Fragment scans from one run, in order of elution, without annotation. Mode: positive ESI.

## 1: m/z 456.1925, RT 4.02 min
(414.2687 | 100)
(120.0823 | 91)
(413.2676 | 78)
(406.6581 | 64)
(346.1426 | 55)
(340.1078 | 53)
(426.6809 | 53)
(380.1677 | 52)
(427.7710 | 52)
(148.1146 | 51)
(377.7850 | 49)
(395.1866 | 48)
(364.1853 | 47)
(381.9042 | 47)

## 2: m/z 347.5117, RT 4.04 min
(334.1480 | 100)
(295.9344 | 80)
(159.1108 | 78)
(297.1366 | 70)
(170.0615 | 59)
(120.0796 | 51)
(141.1087 | 49)
(256.1043 | 49)
(260.8049 | 49)
(206.1183 | 49)
(263.8865 | 47)
(277.1158 | 46)
(300.1984 | 46)
(336.1490 | 45)

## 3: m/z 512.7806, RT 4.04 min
(159.1142 | 100)
(159.0954 | 92)
(187.1095 | 37)
(272.1774 | 36)
(511.2686 | 34)
(373.1874 | 32)
(419.7373 | 32)
(480.4952 | 30)
(411.2168 | 29)
(341.6805 | 29)
(374.1940 | 28)
(394.1784 | 28)
(408.2094 | 27)
(448.1611 | 27)

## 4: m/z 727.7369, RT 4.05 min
(187.1440 | 100)
(215.1437 | 58)
(201.1259 | 52)
(413.2674 | 37)
(725.9703 | 36)
(504.8509 | 35)
(644.8860 | 35)
(445.0614 | 34)
(676.8649 | 34)
(203.1405 | 33)
(436.7580 | 33)
(585.7758 | 33)
(644.0322 | 33)
(186.1681 | 32)

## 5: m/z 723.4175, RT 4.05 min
(187.1435 | 100)
(645.8567 | 82)
(390.4651 | 70)
(720.3577 | 70)
(244.1359 | 69)
(588.8625 | 66)
(630.6927 | 66)
(315.2072 | 64)
(535.2416 | 64)
(101.0707 | 63)
(396.2120 | 63)
(639.1425 | 63)
(378.1564 | 62)
(248.9074 | 60)

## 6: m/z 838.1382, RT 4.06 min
(215.1406 | 100)
(665.8737 | 57)
(734.1761 | 46)
(836.0373 | 43)
(812.6206 | 42)
(737.2476 | 41)
(384.1086 | 40)
(815.3915 | 40)
(660.2339 | 39)
(231.0930 | 38)
(605.7446 | 38)
(814.4416 | 38)
(366.1476 | 37)
(592.3425 | 37)

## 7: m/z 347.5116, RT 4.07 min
(316.1468 | 100)
(193.0186 | 98)
(337.1524 | 92)
(300.9033 | 88)
(289.1099 | 87)
(298.1132 | 87)
(272.1161 | 83)
(260.9250 | 78)
(264.9026 | 78)
(276.1492 | 75)
(258.0642 | 71)
(320.9018 | 71)
(104.0516 | 70)
(162.9806 | 70)

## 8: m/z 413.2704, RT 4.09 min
(370.8882 | 100)
(120.0814 | 63)
(336.8593 | 56)
(275.0952 | 51)
(274.8947 | 50)
(316.8559 | 49)
(338.9344 | 49)
(334.8697 | 48)
(320.8945 | 48)
(354.2052 | 44)
(296.1913 | 42)
(121.0310 | 40)
(284.1703 | 40)
(314.8577 | 40)

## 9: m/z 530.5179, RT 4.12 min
(498.4969 | 100)
(319.1926 | 51)
(386.8438 | 42)
(360.8470 | 38)
(420.7981 | 38)
(118.0933 | 38)
(507.5014 | 36)
(173.1290 | 35)
(519.2524 | 35)
(272.1850 | 35)
(526.5429 | 34)
(121.0858 | 34)
(519.0154 | 34)
(227.1947 | 33)

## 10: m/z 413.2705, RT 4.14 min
(353.8645 | 100)
(334.8655 | 95)
(350.8785 | 60)
(370.8830 | 60)
(316.8467 | 59)
(319.8615 | 47)
(292.9049 | 46)
(354.8898 | 46)
(295.2090 | 45)
(259.0914 | 43)
(318.1517 | 42)
(388.8898 | 41)
(171.0587 | 40)
(329.8943 | 40)

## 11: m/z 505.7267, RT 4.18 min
(505.7226 | 100)
(447.6858 | 42)
(456.6933 | 41)
(456.1976 | 34)
(363.8056 | 32)
(429.3448 | 28)
(391.9137 | 27)
(120.0805 | 27)
(454.8128 | 27)
(203.1082 | 26)
(447.1884 | 25)
(245.1819 | 25)
(433.6748 | 25)
(375.1823 | 24)

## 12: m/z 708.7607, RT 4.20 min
(404.2582 | 100)
(129.1017 | 76)
(186.1271 | 64)
(429.2812 | 54)
(635.7174 | 50)
(518.3458 | 43)
(689.3222 | 43)
(427.2196 | 41)
(559.8046 | 40)
(229.1557 | 40)
(688.4326 | 40)
(663.0803 | 39)
(636.0519 | 37)
(127.0888 | 36)

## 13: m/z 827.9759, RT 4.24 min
(825.9632 | 100)
(823.9552 | 56)
(613.7894 | 55)
(762.9463 | 53)
(208.1060 | 48)
(680.6862 | 48)
(171.1133 | 45)
(752.7014 | 45)
(283.1145 | 45)
(784.4742 | 45)
(427.1950 | 44)
(414.2429 | 41)
(545.6838 | 41)
(513.2971 | 41)

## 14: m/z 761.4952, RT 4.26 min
(166.0876 | 100)
(302.1747 | 99)
(649.8128 | 73)
(568.0515 | 72)
(669.7282 | 68)
(628.0167 | 67)
(574.0676 | 66)
(597.3297 | 66)
(493.7867 | 63)
(168.0675 | 61)
(686.2480 | 61)
(716.3824 | 61)
(585.1160 | 61)
(604.2908 | 61)

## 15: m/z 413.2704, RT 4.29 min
(370.8911 | 100)
(352.8750 | 89)
(334.8656 | 82)
(350.8809 | 76)
(256.8890 | 48)
(310.9211 | 47)
(371.8898 | 43)
(109.1076 | 42)
(301.1393 | 41)
(332.8782 | 39)
(136.0753 | 39)
(241.8526 | 39)
(300.3501 | 36)
(330.8674 | 36)

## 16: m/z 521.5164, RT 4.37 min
(507.5120 | 100)
(498.5037 | 61)
(480.4689 | 58)
(387.0865 | 51)
(451.4879 | 49)
(480.4966 | 46)
(427.8492 | 40)
(355.1722 | 39)
(170.0632 | 38)
(469.7373 | 37)
(426.3604 | 36)
(481.5035 | 36)
(136.0845 | 35)
(460.8511 | 35)

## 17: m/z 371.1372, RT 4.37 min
(130.0702 | 100)
(354.8819 | 95)
(354.8953 | 81)
(355.8943 | 79)
(284.1972 | 78)
(180.9444 | 67)
(300.9057 | 64)
(267.8976 | 58)
(271.9519 | 57)
(167.0016 | 55)
(289.8921 | 53)
(292.9532 | 53)
(297.9028 | 53)
(346.1648 | 52)

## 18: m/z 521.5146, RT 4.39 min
(507.5056 | 100)
(442.4978 | 76)
(424.4829 | 37)
(451.4919 | 37)
(508.5108 | 37)
(498.4886 | 36)
(480.4879 | 35)
(401.8811 | 28)
(242.1529 | 25)
(451.0348 | 24)
(399.1966 | 23)
(357.8590 | 22)
(478.5341 | 21)
(484.7756 | 21)

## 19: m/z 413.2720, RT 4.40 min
(368.8857 | 100)
(370.8840 | 95)
(310.9278 | 85)
(316.8513 | 79)
(189.0193 | 74)
(292.9096 | 63)
(352.8784 | 63)
(334.8615 | 59)
(272.0964 | 54)
(350.8815 | 50)
(404.9189 | 50)
(292.9303 | 50)
(315.9122 | 48)
(329.8835 | 48)

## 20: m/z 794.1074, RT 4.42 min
(701.9150 | 100)
(408.2462 | 88)
(407.7483 | 84)
(489.2818 | 76)
(794.0966 | 75)
(625.1273 | 74)
(486.2490 | 73)
(411.3034 | 72)
(490.2595 | 72)
(489.7696 | 68)
(636.8301 | 67)
(642.9215 | 67)
(741.4036 | 65)
(252.1393 | 61)

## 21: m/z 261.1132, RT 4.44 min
(218.9339 | 100)
(200.9275 | 65)
(199.9239 | 60)
(236.9469 | 55)
(239.9869 | 55)
(214.9339 | 54)
(212.9290 | 51)
(97.9578 | 46)
(115.9705 | 42)
(141.9458 | 42)
(249.9446 | 41)
(140.9635 | 40)
(190.9450 | 40)
(254.9607 | 38)

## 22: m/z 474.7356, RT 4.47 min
(418.1909 | 100)
(346.6576 | 57)
(418.6907 | 51)
(347.1705 | 35)
(413.2718 | 30)
(414.2682 | 26)
(357.8327 | 24)
(378.1293 | 24)
(369.7169 | 23)
(183.0692 | 22)
(130.0835 | 22)
(387.3881 | 22)
(347.6614 | 21)
(348.6501 | 21)

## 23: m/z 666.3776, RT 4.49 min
(246.0938 | 100)
(472.2590 | 92)
(201.0751 | 77)
(359.1745 | 61)
(540.1425 | 61)
(554.3057 | 61)
(417.7337 | 56)
(571.3320 | 56)
(304.1977 | 50)
(509.3144 | 48)
(548.2857 | 48)
(555.2980 | 48)
(398.2905 | 47)
(551.7816 | 47)

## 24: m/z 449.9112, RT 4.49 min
(368.8815 | 100)
(201.1400 | 99)
(330.8855 | 95)
(341.2407 | 92)
(406.1694 | 92)
(105.0569 | 85)
(399.7574 | 84)
(331.1607 | 80)
(359.8496 | 79)
(358.8725 | 78)
(429.6789 | 78)
(214.1671 | 77)
(321.8720 | 76)
(447.7272 | 76)

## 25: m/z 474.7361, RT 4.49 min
(474.7325 | 100)
(418.6860 | 58)
(394.1942 | 40)
(134.0561 | 37)
(466.2414 | 36)
(440.7140 | 35)
(411.8161 | 35)
(346.6556 | 33)
(369.6557 | 33)
(468.7414 | 33)
(356.8884 | 32)
(451.1895 | 32)
(341.2098 | 32)
(350.1455 | 31)

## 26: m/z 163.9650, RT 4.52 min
(115.9698 | 100)
(133.9792 | 90)
(124.9735 | 81)
(88.9538 | 47)
(142.9838 | 37)
(125.9918 | 35)
(149.1255 | 33)
(102.0153 | 32)
(137.9470 | 30)
(121.9414 | 30)
(135.1046 | 30)
(120.0787 | 29)
(136.9449 | 29)
(134.0261 | 29)

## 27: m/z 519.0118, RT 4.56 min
(498.4884 | 100)
(442.4870 | 50)
(401.7295 | 40)
(202.1263 | 38)
(414.9723 | 37)
(395.9268 | 35)
(447.8578 | 35)
(395.1787 | 35)
(410.3756 | 33)
(175.0827 | 32)
(321.9649 | 31)
(404.2024 | 31)
(500.4470 | 31)
(392.3669 | 31)

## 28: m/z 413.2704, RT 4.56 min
(352.8742 | 100)
(316.8566 | 82)
(314.8558 | 75)
(350.8852 | 57)
(318.8605 | 56)
(310.9127 | 55)
(413.2754 | 52)
(315.8485 | 49)
(260.9174 | 48)
(171.0300 | 45)
(261.9632 | 45)
(353.8708 | 45)
(334.8641 | 43)
(374.9010 | 42)

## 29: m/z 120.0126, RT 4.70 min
(106.0649 | 100)
(100.9567 | 69)
(116.9326 | 43)
(91.0521 | 37)
(101.9470 | 30)

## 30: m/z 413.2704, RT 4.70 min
(370.8860 | 100)
(368.8840 | 49)
(316.8563 | 45)
(292.9089 | 43)
(378.6829 | 40)
(264.1937 | 35)
(319.9006 | 35)
(371.1801 | 35)
(364.3638 | 31)
(372.8922 | 31)
(343.2384 | 30)
(360.8734 | 30)
(276.8938 | 30)
(331.1643 | 30)

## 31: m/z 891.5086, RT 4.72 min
(219.1024 | 100)
(201.0891 | 64)
(389.2057 | 57)
(603.3422 | 42)
(243.1326 | 38)
(732.5323 | 38)
(332.1900 | 31)
(648.3627 | 30)
(744.4467 | 29)
(312.1667 | 28)
(640.3908 | 28)
(120.0848 | 27)
(414.2388 | 27)
(550.3193 | 27)

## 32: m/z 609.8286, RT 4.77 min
(173.1302 | 100)
(476.4511 | 61)
(360.6957 | 53)
(398.9063 | 51)
(135.0094 | 46)
(435.8560 | 46)
(387.7094 | 44)
(478.7519 | 44)
(532.7933 | 44)
(541.9293 | 43)
(389.8401 | 43)
(132.1069 | 42)
(495.8319 | 42)
(201.1231 | 41)

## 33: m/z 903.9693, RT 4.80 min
(187.1101 | 100)
(166.0899 | 38)
(460.2403 | 35)
(741.4360 | 35)
(816.0508 | 35)
(834.3390 | 34)
(797.6898 | 33)
(616.8650 | 32)
(772.7237 | 31)
(615.7681 | 31)
(784.7362 | 31)
(232.0864 | 30)
(749.6577 | 30)
(142.1236 | 30)

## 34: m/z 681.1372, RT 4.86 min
(371.2327 | 100)
(513.2835 | 60)
(672.3987 | 59)
(199.1803 | 49)
(466.3273 | 48)
(598.9505 | 47)
(343.2411 | 46)
(219.1381 | 44)
(136.0822 | 42)
(560.9824 | 42)
(679.3576 | 42)
(230.1500 | 41)
(452.2233 | 41)
(497.7704 | 41)

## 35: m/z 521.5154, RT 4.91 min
(451.5001 | 100)
(442.4960 | 44)
(498.4972 | 39)
(499.0073 | 38)
(508.0108 | 35)
(436.8412 | 27)
(423.3576 | 26)
(442.0980 | 26)
(396.0020 | 26)
(442.9939 | 26)
(448.8818 | 25)
(447.2094 | 24)
(442.3407 | 23)
(481.4948 | 23)

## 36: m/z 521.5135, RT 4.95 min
(507.5093 | 100)
(451.4937 | 82)
(395.4850 | 66)
(452.0022 | 60)
(442.4976 | 58)
(498.4950 | 48)
(424.9945 | 45)
(424.4856 | 44)
(443.5093 | 43)
(359.3929 | 40)
(436.3672 | 37)
(447.1968 | 37)
(474.4072 | 36)
(499.0037 | 36)

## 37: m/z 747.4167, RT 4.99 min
(182.0826 | 100)
(283.1313 | 83)
(249.1613 | 77)
(136.0782 | 73)
(371.2147 | 61)
(567.2502 | 54)
(183.9967 | 51)
(497.8192 | 49)
(277.1721 | 47)
(159.0864 | 46)
(630.7677 | 46)
(284.1358 | 44)
(439.2571 | 43)
(683.2172 | 43)

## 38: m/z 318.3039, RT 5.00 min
(132.1026 | 100)
(150.1152 | 67)
(318.3076 | 47)
(114.0960 | 31)
(274.2817 | 27)
(242.2509 | 24)
(296.9232 | 20)
(258.9138 | 15)
(218.9496 | 14)
(229.0855 | 14)
(261.9149 | 14)
(254.8865 | 14)
(298.9377 | 14)
(289.8887 | 14)

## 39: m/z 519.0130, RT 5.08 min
(498.5000 | 100)
(451.4901 | 52)
(507.5041 | 44)
(442.4915 | 39)
(271.1190 | 35)
(433.9800 | 35)
(451.9271 | 33)
(455.8278 | 33)
(502.6978 | 32)
(446.7887 | 31)
(480.5013 | 31)
(500.8210 | 31)
(143.0576 | 30)
(396.4893 | 30)

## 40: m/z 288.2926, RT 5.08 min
(288.2904 | 100)
(120.1025 | 59)
(214.2526 | 52)
(181.0553 | 39)
(97.9913 | 38)
(238.9398 | 37)
(132.9248 | 36)
(176.8939 | 36)
(195.9132 | 36)
(167.9288 | 36)
(212.9107 | 35)
(239.9344 | 34)
(231.9378 | 33)
(237.9318 | 33)

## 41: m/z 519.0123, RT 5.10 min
(451.5019 | 100)
(507.5060 | 65)
(129.0505 | 63)
(498.4986 | 60)
(451.8509 | 48)
(480.4927 | 48)
(440.3506 | 41)
(451.9802 | 40)
(489.4931 | 39)
(486.8855 | 37)
(130.0676 | 33)
(332.9413 | 32)
(408.8209 | 32)
(386.9965 | 31)

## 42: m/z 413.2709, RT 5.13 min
(334.8594 | 100)
(189.0220 | 68)
(316.8535 | 66)
(352.8768 | 65)
(353.8699 | 62)
(244.8766 | 59)
(350.8810 | 55)
(332.9268 | 50)
(370.8816 | 49)
(286.8370 | 48)
(372.8883 | 48)
(358.3599 | 44)
(334.8979 | 41)
(355.8102 | 41)

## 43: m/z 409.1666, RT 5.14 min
(409.1691 | 100)
(370.8908 | 47)
(314.8670 | 20)
(368.8884 | 19)
(352.8728 | 18)
(316.8751 | 16)
(359.2496 | 16)
(332.3605 | 15)
(252.0792 | 13)
(229.0011 | 13)
(310.9143 | 13)
(323.2209 | 13)
(332.8614 | 13)
(230.9236 | 12)

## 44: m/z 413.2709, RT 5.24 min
(370.8874 | 100)
(256.8813 | 87)
(316.8553 | 75)
(274.8971 | 70)
(301.1474 | 69)
(350.8721 | 68)
(352.8755 | 60)
(332.8670 | 54)
(360.8658 | 52)
(269.9438 | 51)
(318.8798 | 51)
(312.8458 | 47)
(305.8905 | 46)
(294.9049 | 45)

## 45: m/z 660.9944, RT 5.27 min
(504.8390 | 100)
(583.4996 | 80)
(352.1557 | 70)
(491.1633 | 66)
(124.0492 | 63)
(459.8306 | 62)
(616.7446 | 62)
(242.1839 | 61)
(640.7434 | 61)
(658.8642 | 61)
(486.8109 | 60)
(496.8118 | 59)
(561.3690 | 59)
(135.0048 | 53)

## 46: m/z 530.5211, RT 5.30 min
(498.4916 | 100)
(395.4834 | 89)
(510.0018 | 64)
(413.3563 | 60)
(452.0117 | 58)
(479.9544 | 55)
(516.5214 | 55)
(471.1833 | 53)
(507.4878 | 52)
(417.3514 | 51)
(249.1869 | 50)
(452.1555 | 50)
(424.4967 | 48)
(380.0629 | 47)

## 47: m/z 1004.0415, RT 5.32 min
(944.0015 | 100)
(212.1071 | 57)
(828.5889 | 51)
(616.3065 | 50)
(120.0805 | 46)
(695.0136 | 45)
(865.1545 | 45)
(229.7818 | 43)
(993.2018 | 42)
(227.1707 | 41)
(158.9759 | 41)
(274.0927 | 40)
(190.0495 | 38)
(278.1139 | 37)

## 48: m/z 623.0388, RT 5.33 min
(623.0383 | 100)
(558.0284 | 81)
(501.6007 | 36)
(479.7932 | 32)
(197.1296 | 29)
(229.0794 | 29)
(541.0106 | 29)
(169.1302 | 28)
(291.9287 | 27)
(493.8132 | 27)
(621.4822 | 27)
(348.7021 | 27)
(282.8735 | 26)
(478.9739 | 26)

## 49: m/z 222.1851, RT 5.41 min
(116.9322 | 100)
(176.9824 | 98)
(140.9608 | 90)
(152.9535 | 70)
(158.9704 | 60)
(164.9300 | 46)
(101.9536 | 46)
(170.9639 | 44)
(188.9762 | 44)
(177.9796 | 44)
(168.9728 | 43)
(122.9461 | 42)
(174.9827 | 37)
(177.9118 | 37)

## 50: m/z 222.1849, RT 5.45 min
(134.9451 | 100)
(176.9875 | 92)
(140.9599 | 78)
(116.9314 | 71)
(194.9923 | 69)
(158.9710 | 65)
(135.9406 | 59)
(184.9401 | 51)
(165.9437 | 50)
(152.9529 | 48)
(192.9689 | 48)
(118.9231 | 45)
(190.9230 | 44)
(112.9238 | 43)

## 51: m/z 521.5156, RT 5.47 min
(498.9966 | 100)
(395.4882 | 97)
(498.4994 | 95)
(507.5013 | 85)
(451.5009 | 72)
(315.2440 | 66)
(508.0038 | 64)
(397.4727 | 48)
(402.1923 | 48)
(391.8309 | 44)
(442.5030 | 44)
(392.3708 | 43)
(386.4642 | 39)
(395.9743 | 39)

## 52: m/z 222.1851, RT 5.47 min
(116.9312 | 100)
(134.9429 | 92)
(158.9748 | 60)
(176.9866 | 58)
(152.9558 | 50)
(164.9275 | 45)
(95.0857 | 42)
(135.9429 | 42)
(174.9985 | 40)
(210.9435 | 40)
(208.2496 | 38)
(170.9806 | 38)
(117.9268 | 36)
(112.9238 | 35)

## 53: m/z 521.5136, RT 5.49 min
(451.4962 | 100)
(498.5015 | 82)
(507.5090 | 52)
(442.4941 | 41)
(395.9879 | 38)
(428.4958 | 35)
(505.5173 | 34)
(452.5026 | 33)
(480.4874 | 33)
(448.0136 | 32)
(384.8423 | 32)
(518.3051 | 31)
(244.9108 | 30)
(508.0128 | 29)

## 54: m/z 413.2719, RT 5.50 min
(119.0861 | 100)
(354.8800 | 91)
(369.8878 | 68)
(332.8674 | 64)
(352.8726 | 63)
(251.0596 | 57)
(318.9118 | 56)
(278.8545 | 54)
(368.8859 | 54)
(111.0473 | 54)
(401.3427 | 54)
(311.9296 | 53)
(339.2239 | 53)
(314.8538 | 52)

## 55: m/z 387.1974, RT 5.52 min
(175.0179 | 100)
(231.0760 | 42)
(275.0687 | 32)
(145.0905 | 29)
(324.3691 | 27)
(282.8969 | 26)
(331.1404 | 25)
(350.8712 | 25)
(248.9419 | 23)
(233.9060 | 22)
(251.9118 | 22)
(273.1544 | 22)
(356.8846 | 22)
(322.9155 | 22)

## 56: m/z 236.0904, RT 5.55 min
(191.9418 | 100)
(200.9466 | 79)
(117.9311 | 71)
(188.9701 | 65)
(134.9439 | 62)
(193.9460 | 62)
(121.9941 | 53)
(165.9027 | 53)
(195.0830 | 53)
(186.9047 | 51)
(169.0163 | 50)
(166.9502 | 50)
(192.9438 | 49)
(155.9194 | 48)

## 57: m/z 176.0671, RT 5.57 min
(121.0292 | 100)
(156.9662 | 95)
(118.9383 | 53)
(149.0631 | 46)
(140.9597 | 44)
(163.9755 | 44)
(170.9624 | 40)
(128.9917 | 37)
(134.9424 | 37)
(149.0218 | 37)
(138.9529 | 35)
(139.9563 | 34)
(150.0610 | 33)
(113.9859 | 33)

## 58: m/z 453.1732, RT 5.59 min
(453.1766 | 100)
(370.8778 | 99)
(396.8738 | 78)
(261.0621 | 66)
(378.8517 | 62)
(258.8864 | 62)
(283.1112 | 61)
(352.8880 | 61)
(164.0087 | 60)
(339.3669 | 60)
(369.8853 | 57)
(337.8587 | 56)
(381.8653 | 55)
(430.8348 | 55)

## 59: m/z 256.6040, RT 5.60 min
(107.0856 | 100)
(135.0813 | 91)
(140.9844 | 57)
(156.0448 | 55)
(110.9771 | 53)
(234.9389 | 46)
(150.0464 | 44)
(147.0387 | 43)
(252.9569 | 32)
(125.9963 | 32)
(214.0855 | 32)
(227.0606 | 31)
(148.0492 | 30)
(178.0621 | 30)

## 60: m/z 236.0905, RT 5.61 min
(135.0815 | 100)
(200.9453 | 53)
(216.9389 | 52)
(107.0876 | 48)
(200.9273 | 42)
(113.9434 | 41)
(218.9407 | 37)
(123.0383 | 36)
(161.9608 | 36)
(162.0191 | 36)
(160.0517 | 35)
(117.9960 | 35)
(134.9401 | 35)
(205.9383 | 35)

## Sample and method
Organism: Homo sapiens
MS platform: maXis
This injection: extract: ethyl acetate then methanol; clinical group: cystic fibrosis; method: Bruker maXis qTOF, positive mode, LC-MS/MS; material: sputum
Project: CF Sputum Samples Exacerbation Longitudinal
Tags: cystic fibrosis, sputum
Repository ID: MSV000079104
